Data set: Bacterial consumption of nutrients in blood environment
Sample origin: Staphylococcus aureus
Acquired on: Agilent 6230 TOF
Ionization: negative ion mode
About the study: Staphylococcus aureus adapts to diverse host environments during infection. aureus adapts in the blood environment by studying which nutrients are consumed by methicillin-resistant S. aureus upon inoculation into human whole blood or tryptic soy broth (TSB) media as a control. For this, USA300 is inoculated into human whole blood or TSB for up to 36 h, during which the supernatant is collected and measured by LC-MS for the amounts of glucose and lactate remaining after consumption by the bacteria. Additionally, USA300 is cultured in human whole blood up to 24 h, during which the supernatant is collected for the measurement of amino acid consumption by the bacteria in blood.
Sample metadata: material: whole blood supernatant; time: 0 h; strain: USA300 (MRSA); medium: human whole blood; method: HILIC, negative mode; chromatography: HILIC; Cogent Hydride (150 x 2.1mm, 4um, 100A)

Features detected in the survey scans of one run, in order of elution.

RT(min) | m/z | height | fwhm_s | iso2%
12.42 | 260.874 | 6.1e3 | 9 | -
12.44 | 248.850 | 2.2e4 | 23 | -
12.44 | 548.850 | 1.8e4 | 36 | -
12.44 | 606.817 | 1.3e4 | 40 | -
12.44 | 460.874 | 7.6e3 | 62 | -
12.46 | 278.912 | 8.5e3 | 10 | -
12.47 | 420.892 | 1.1e4 | 38 | -
12.47 | 678.807 | 6.9e3 | 42 | -
12.47 | 200.918 | 6.5e3 | 24 | -
12.47 | 506.858 | 6.2e3 | 30 | -
12.49 | 233.951 | 6.4e3 | 42 | -
12.50 | 554.860 | 7.5e3 | 4 | -
12.50 | 320.884 | 7.2e3 | 8 | -
12.52 | 234.946 | 7.5e3 | 38 | -
12.52 | 198.924 | 6.3e3 | 11 | -
12.54 | 388.884 | 9.4e3 | 9 | -
12.54 | 700.800 | 7.2e3 | 43 | -
12.57 | 258.939 | 1.8e4 | 23 | -
12.57 | 570.843 | 1.2e4 | 56 | -
12.57 | 190.951 | 1.1e4 | 7 | -
12.59 | 136.985 | 1.4e4 | 18 | -
12.59 | 1022.659 | 8.0e3 | 9 | -
12.60 | 674.801 | 8.1e3 | 57 | -
12.62 | 516.851 | 7.0e3 | 16 | -
12.62 | 1035.789 | 6.8e3 | 13 | -
12.64 | 283.934 | 7.8e3 | 28 | -
12.70 | 388.891 | 9.0e3 | 7 | -
12.72 | 412.893 | 1.2e4 | 33 | -
12.72 | 184.948 | 1.0e4 | 35 | -
12.72 | 194.963 | 7.4e3 | 7 | -
12.72 | 612.827 | 7.2e3 | 43 | -
12.72 | 396.911 | 6.9e3 | 20 | -
12.72 | 542.847 | 6.2e3 | 26 | -
12.74 | 228.975 | 2.8e4 | 18 | -
12.74 | 110.984 | 1.9e4 | 28 | -
12.74 | 136.987 | 1.4e4 | 13 | -
12.74 | 182.976 | 9.8e3 | 26 | -
12.74 | 638.826 | 7.4e3 | 9 | -
12.75 | 550.853 | 6.2e3 | 10 | -
12.77 | 440.886 | 1.3e4 | 73 | -
